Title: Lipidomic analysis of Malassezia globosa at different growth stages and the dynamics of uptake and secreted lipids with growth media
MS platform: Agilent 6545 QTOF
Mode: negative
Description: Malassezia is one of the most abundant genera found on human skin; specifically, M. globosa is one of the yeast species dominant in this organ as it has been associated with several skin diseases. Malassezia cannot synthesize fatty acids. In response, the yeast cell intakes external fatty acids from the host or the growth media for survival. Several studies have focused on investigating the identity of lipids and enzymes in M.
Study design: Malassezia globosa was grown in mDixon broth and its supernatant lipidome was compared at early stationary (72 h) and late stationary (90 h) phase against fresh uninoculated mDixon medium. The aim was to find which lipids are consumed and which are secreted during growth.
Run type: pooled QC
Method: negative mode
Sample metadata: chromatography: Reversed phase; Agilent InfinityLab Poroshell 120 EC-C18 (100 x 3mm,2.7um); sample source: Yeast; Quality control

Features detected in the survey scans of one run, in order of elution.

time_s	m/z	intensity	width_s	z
1517	102.061	1.1e3	6	-
1519	107.013	1.1e3	3	-
1519	415.316	1.6e3	3	-
1520	186.007	1.2e3	4	-
1520	104.001	1.6e3	3	-
1521	206.056	1.6e3	5	-
1521	202.002	1.1e3	4	-
1522	169.833	1.4e3	2	-
1523	319.100	1.3e3	6	-
1523	251.056	1.1e3	8	-
1526	358.983	1.4e3	4	-
1526	415.314	1.3e3	6	-
1527	139.008	1.6e3	2	-
1528	217.053	1.3e3	3	-
1528	114.005	1.3e3	2	-
1529	1036.994	1.2e3	2	-
1529	149.009	1.4e3	9	-
1532	240.060	2.1e3	7	-
1533	304.107	1.0e3	7	-
1535	161.063	1.1e3	10	-
1537	157.015	1.2e3	2	-
1538	415.311	1.1e3	5	-
1539	186.007	1.1e3	12	-
1540	316.948	1.7e3	10	-
1543	415.316	1.9e3	7	-
1544	415.310	1.4e3	7	-
1544	187.004	1.6e3	4	-
1545	102.957	1.3e3	1	-
1545	172.064	1.0e3	5	-
1545	129.021	1.0e3	3	-
1546	128.002	1.6e3	4	-
1546	165.001	1.3e3	4	-
1547	166.042	1.3e3	2	-
1548	116.928	1.2e3	5	-
1549	472.386	1.1e3	2	-
1549	417.322	1.2e3	7	-
1550	157.015	1.2e3	3	-
1551	415.314	1.5e3	6	-
1554	132.013	1.2e3	6	-
1555	119.052	1.2e3	2	-
1555	459.314	1.1e3	8	-
1555	104.021	2.5e3	2	-
1555	415.320	1.3e3	4	-
1556	255.234	1.3e3	2	-
1556	224.029	1.5e3	4	-
1556	315.076	1.1e3	3	-
1557	232.012	1.0e3	7	-
1558	459.315	1.5e3	6	1
1558	104.000	2.2e3	2	-
1558	304.051	1.3e3	5	-
1558	113.004	1.2e3	2	-
1559	172.830	1.1e3	6	-
1560	129.003	1.0e3	2	-
1561	276.058	1.5e3	4	-
1563	202.999	1.0e3	6	-
1566	415.309	1.5e3	6	-
1567	113.003	1.5e3	6	-
1567	128.998	1.2e3	6	-
1568	134.865	1.6e3	8	-
1568	242.177	1.3e3	4	-
1569	102.957	1.6e3	5	-
1569	117.000	1.1e3	6	-
1569	203.003	1.2e3	5	-
1570	1036.994	1.0e3	20	-
1571	147.009	1.1e3	2	-
1572	520.910	1.2e3	46	-
1572	132.868	1.7e3	6	-
1572	128.001	1.5e3	4	-
1572	144.052	2.0e3	5	-
1573	456.305	1.0e3	2	-
1574	132.013	1.3e3	20	-
1575	415.313	1.9e3	28	-
1576	202.999	1.1e3	7	-
1577	128.999	1.5e3	15	-
1577	161.063	1.0e3	4	-
1578	103.001	2.2e3	5	-
1578	172.830	1.4e3	2	-
1579	157.015	1.1e3	7	-
1580	458.318	1.1e3	8	-
1580	339.328	1.3e3	6	1
1580	187.004	1.1e3	5	-
1581	165.000	1.3e3	5	-
1581	116.928	1.3e3	5	-
1581	180.973	1.2e3	6	-
1582	203.001	1.2e3	5	-
1583	384.935	1.6e3	12	-
1583	415.318	1.6e3	5	-
1584	255.233	1.3e3	2	-
1584	102.957	1.2e3	2	-
1586	168.837	1.1e3	3	-
1586	593.131	1.0e3	4	-
1587	416.326	1.1e3	2	-
1588	725.643	1.2e3	24	-
1589	149.009	1.5e3	15	-
1589	133.010	2.1e3	3	-
1589	277.055	1.9e3	9	-
1590	297.048	2.1e3	16	-
1590	371.067	1.6e3	3	-
1590	416.325	1.2e3	2	-
1590	128.998	1.6e3	7	-
1590	191.000	1.5e3	17	-
1592	415.309	1.3e3	2	-
1593	116.929	1.7e3	1	-
1593	276.057	1.0e3	4	-
1594	271.988	1.2e3	4	-
1594	452.923	1.1e3	11	-
1594	509.317	2.1e3	48	-
1595	761.601	1.7e3	17	-
1595	415.314	1.5e3	5	-
1595	264.055	1.2e3	5	-
1596	128.998	1.6e3	4	-
1598	129.975	1.2e3	2	-
1599	1175.779	1.4e3	20	-
1599	241.058	1.1e3	3	-
1599	128.001	1.2e3	2	-
1600	113.002	1.3e3	22	-
1600	461.328	1.1e3	8	-
1601	314.079	1.5e3	3	-
1601	275.056	1.1e3	2	-
1602	180.973	1.5e3	13	-
1602	454.292	1.4e3	36	-
1603	119.052	1.4e3	2	-
1603	415.316	2.1e3	3	-
1604	177.001	1.3e3	9	-
1604	510.319	1.1e3	3	-
1606	357.987	1.1e3	3	-
1606	488.368	1.0e3	2	-
1606	114.005	1.1e3	3	-
1606	170.833	1.1e3	10	-
1606	414.310	1.0e3	6	-
1608	588.897	1.0e3	6	-
1608	457.300	1.8e3	8	-
1608	187.004	1.4e3	4	-
1608	762.602	1.3e3	4	-
1608	149.006	1.1e3	3	-
1608	501.362	2.1e3	5	-
1608	471.334	1.1e3	14	-
1608	461.329	1.9e3	9	-
1608	489.318	1.7e3	4	-
1608	399.313	1.1e3	9	-
1609	415.314	2.5e3	7	-
1609	500.365	1.6e3	3	-
1609	444.322	1.3e3	12	-
1609	458.318	2.7e3	6	-
1609	487.364	2.0e3	11	-
1609	115.002	1.8e3	15	-
1609	446.320	1.8e3	6	-
1609	429.268	1.4e3	23	-
1610	412.312	1.2e3	1	-
1610	517.319	1.2e3	2	-
1610	460.334	1.1e3	5	-
1610	414.313	1.1e3	4	-
1610	413.310	1.6e3	6	-
1610	443.351	2.6e3	11	-
1610	471.382	2.0e3	19	-
1611	128.998	1.4e3	5	-
1611	472.316	2.0e3	16	-
1613	311.170	2.6e3	18	-
1613	218.928	1.7e3	20	-
1613	128.999	1.1e3	8	-
1613	474.314	1.7e3	25	-
1614	339.201	3.1e3	14	-
1614	158.975	1.5e3	4	-
1614	559.330	1.0e3	4	-
1615	326.188	1.3e3	5	-
1615	559.315	1.3e3	11	-
1615	754.627	1.1e3	11	-
1615	157.012	1.4e3	5	-
1616	415.320	2.3e3	5	-
1616	178.999	1.1e3	5	-
1617	756.628	1.9e3	12	-
1617	337.207	1.7e3	12	-
1617	134.895	2.0e3	4	-
1617	517.321	1.8e3	21	-
1618	825.630	2.4e3	10	-
1618	824.633	1.3e3	13	-
1618	381.233	1.1e3	15	-
1619	418.325	1.4e3	11	-
1619	769.622	1.5e3	11	1
1619	265.149	1.4e3	8	-
1619	415.316	1.8e3	5	-
1619	102.005	1.3e3	4	-
1620	116.921	1.3e3	7	-
1620	154.984	1.2e3	3	-
1620	557.370	1.5e3	16	-
1620	170.833	1.1e3	2	-
1621	143.901	2.6e3	21	-
1621	416.325	1.7e3	22	-
1621	118.996	1.6e3	7	-
1621	501.309	1.3e3	15	-
1621	430.307	1.0e3	14	-
1622	556.373	1.2e3	9	-
1622	463.316	1.2e3	10	-
1622	826.631	1.3e3	12	-
1624	561.328	1.0e3	21	-
1624	415.324	1.5e3	5	-
1624	428.307	1.3e3	12	-
1624	139.007	1.8e3	14	-
1625	490.320	2.0e3	23	-
1625	505.318	1.8e3	14	-
1625	429.304	2.4e3	19	-
1625	463.321	1.9e3	11	-
1625	478.322	1.1e3	9	-
1625	530.321	2.2e3	23	-
1626	116.928	2.3e3	23	-
1626	475.308	2.1e3	12	1
1626	107.013	1.2e3	2	-
1626	415.307	1.2e3	5	-
1626	559.328	1.3e3	16	-
1627	513.329	1.5e3	13	-
1628	503.322	1.7e3	16	-
1628	102.005	1.4e3	4	-
1629	558.333	1.3e3	11	-
1629	142.925	1.5e3	7	-
1629	533.320	1.2e3	12	-
1629	105.017	1.8e3	2	-
1629	532.333	1.2e3	3	-
1630	249.021	1.2e3	6	-
1630	504.321	1.8e3	12	-
1631	129.003	1.0e3	14	-
1631	129.021	2.0e3	6	-
1631	255.233	1.1e3	5	-
1631	104.001	2.8e3	27	-
1632	247.061	1.6e3	10	-
1632	502.323	1.1e3	16	-
1632	232.013	1.6e3	28	-
1632	174.007	2.2e3	19	-
1633	491.320	1.6e3	3	-
1633	116.921	1.1e3	1	-
1633	147.009	2.1e3	16	-
1633	148.008	2.2e3	33	-
1634	191.017	1.7e3	2	-
1634	192.015	1.5e3	1	-
1635	146.013	1.3e3	5	-
1636	176.004	1.1e3	3	-
1637	201.022	1.3e3	8	-
1637	248.024	1.5e3	8	-
1638	103.002	2.5e3	8	-
1638	107.013	1.3e3	4	-
1638	223.026	1.4e3	10	-
1638	236.022	1.2e3	6	-
1638	202.019	2.9e3	23	-
1639	157.015	2.0e3	24	-
1639	190.020	1.1e3	17	-
1639	284.269	2.0e3	5	-
1640	104.021	1.2e3	5	-
1640	175.004	3.0e3	21	-
1640	160.008	2.3e3	29	-
1640	177.017	2.2e3	41	-
1641	207.010	2.6e3	11	-
1641	249.020	1.6e3	17	-
1641	151.000	1.7e3	5	-
1642	176.020	2.8e3	20	-
1642	175.022	2.0e3	3	-
1642	233.009	1.9e3	12	-
1643	237.018	1.3e3	3	-
1643	177.000	1.7e3	3	-
1643	186.007	1.7e3	6	-
1644	161.004	2.7e3	37	-
1644	174.024	1.6e3	6	-
1645	236.021	1.1e3	2	-
1645	187.004	2.1e3	13	-
1645	193.012	1.6e3	7	-
1646	220.028	1.9e3	5	-
1648	150.004	1.5e3	5	-
1648	246.026	1.0e3	7	-
1650	247.025	1.2e3	7	-
1652	203.017	3.1e3	27	-
1652	214.832	1.1e3	2	-
1653	206.013	2.0e3	5	-
1653	218.033	1.1e3	2	-
1654	116.026	1.1e3	8	-
1655	221.025	2.1e3	14	-
1655	114.936	2.1e3	7	-
1657	181.010	1.1e3	4	-
1657	236.022	1.2e3	2	-
1658	155.012	1.3e3	10	-
1659	127.897	1.2e3	3	-
1659	219.030	1.9e3	5	-
1661	223.021	2.0e3	10	-
1662	179.013	2.3e3	12	-
1665	223.023	1.5e3	9	-
1667	189.837	1.1e3	7	-
1667	248.021	1.2e3	3	-
1668	222.023	2.2e3	3	-
1669	193.011	1.1e3	3	-
1670	116.934	1.3e3	10	-
1673	152.019	1.2e3	5	-
1675	160.008	1.4e3	9	-
1676	109.041	1.3e3	6	-
1678	223.021	1.6e3	10	-
1682	107.025	1.2e3	2	-
1682	127.897	1.2e3	2	-
1683	255.234	1.3e3	9	-
1684	223.798	3.1e3	45	-
1685	249.021	1.2e3	2	-
1687	225.796	1.8e3	5	-
1689	107.012	1.1e3	1	-
1690	221.800	2.3e3	15	-
1691	234.761	1.4e3	1	-
1691	149.004	1.4e3	1	-
1694	154.015	1.7e3	9	-
1694	155.874	1.7e3	2	-
1695	108.012	1.1e3	4	-
1696	182.921	1.1e3	3	-
1697	109.009	1.9e3	5	-
1697	114.936	1.3e3	4	-
1697	224.019	1.3e3	6	-
1698	155.011	2.6e3	21	-
1699	154.015	2.1e3	14	-
1700	153.016	2.3e3	19	-
1701	232.763	1.6e3	4	-
1703	157.871	1.3e3	4	-
1704	107.025	1.3e3	2	-
1704	178.016	2.5e3	4	-
1705	157.006	1.2e3	3	-
1705	116.026	1.4e3	6	-
1706	204.016	1.4e3	7	-
1706	160.008	1.4e3	2	-
1708	168.836	2.0e3	3	-
1708	223.020	1.6e3	7	-
1708	180.013	1.4e3	10	-
1708	197.023	1.2e3	4	-
1708	180.923	1.0e3	6	-
1710	171.832	1.7e3	14	-
1712	182.988	2.1e3	2	-
1712	234.761	1.0e3	7	-
1713	134.877	1.0e3	4	-
1714	151.021	1.0e3	12	-
1714	181.010	1.6e3	2	-
1715	104.001	1.0e3	5	-
1715	109.041	1.3e3	5	-
1718	111.004	1.5e3	5	-
1720	311.170	1.1e3	4	-
1720	223.021	1.5e3	6	-
1722	255.233	1.2e3	3	-
1724	152.019	1.4e3	5	-
1725	107.025	1.5e3	11	-
1729	109.041	1.3e3	6	-
1730	339.328	1.0e3	6	-
1732	116.026	1.4e3	3	-
1732	174.828	1.4e3	3	-
1738	205.014	1.2e3	4	-
1739	204.016	1.3e3	3	-
1739	161.004	1.2e3	9	-
1740	151.021	1.2e3	7	-
1741	109.041	1.1e3	9	-
1742	159.009	1.9e3	16	-
1743	196.027	1.2e3	3	-
1744	132.879	1.1e3	27	-
1745	163.908	1.0e3	2	-
1746	170.833	2.8e3	16	-
1747	138.860	1.3e3	5	-
1747	207.010	1.1e3	4	-
1747	157.872	1.4e3	2	-
1748	134.877	1.1e3	9	-
1748	166.908	1.0e3	2	-
1751	220.027	1.4e3	9	-
1752	181.009	1.2e3	2	-
1753	168.836	2.1e3	14	-
1755	109.008	1.4e3	11	-
1756	222.023	1.3e3	2	-
1760	197.022	1.2e3	2	-
1761	119.025	1.1e3	3	-
1762	116.025	1.4e3	2	-
1762	311.169	1.2e3	10	-
1762	176.020	1.7e3	17	-
1762	153.016	2.0e3	5	-
1765	134.877	1.1e3	9	-
1766	203.017	1.0e3	13	-
1766	232.763	1.0e3	3	-
1770	174.956	1.5e3	6	-
1770	255.233	1.6e3	2	-
1771	130.017	1.6e3	8	-
1772	152.019	1.3e3	2	-
1773	107.025	1.3e3	5	-
1774	171.831	2.2e3	4	-
1774	168.905	1.3e3	6	-
1775	109.041	1.5e3	8	-
1775	132.879	1.1e3	11	-
1777	109.008	1.3e3	2	-
1777	163.908	1.3e3	6	-
1777	161.004	1.6e3	7	-
1779	157.872	1.3e3	4	-
1781	109.041	1.7e3	5	-
1781	220.027	1.2e3	8	-
1783	104.997	1.6e3	2	-
1784	203.018	1.2e3	5	-
1784	180.923	1.0e3	2	-
1785	174.828	1.2e3	2	-
1787	161.004	1.5e3	9	-
1787	104.001	1.3e3	2	-
1790	207.009	1.2e3	12	-
1792	146.962	1.3e3	8	-
1792	339.329	1.1e3	4	-
1795	207.009	1.2e3	8	-
1795	202.019	1.4e3	2	-
1795	223.020	1.2e3	4	-
1796	220.027	1.6e3	6	-
1796	104.997	1.6e3	4	-
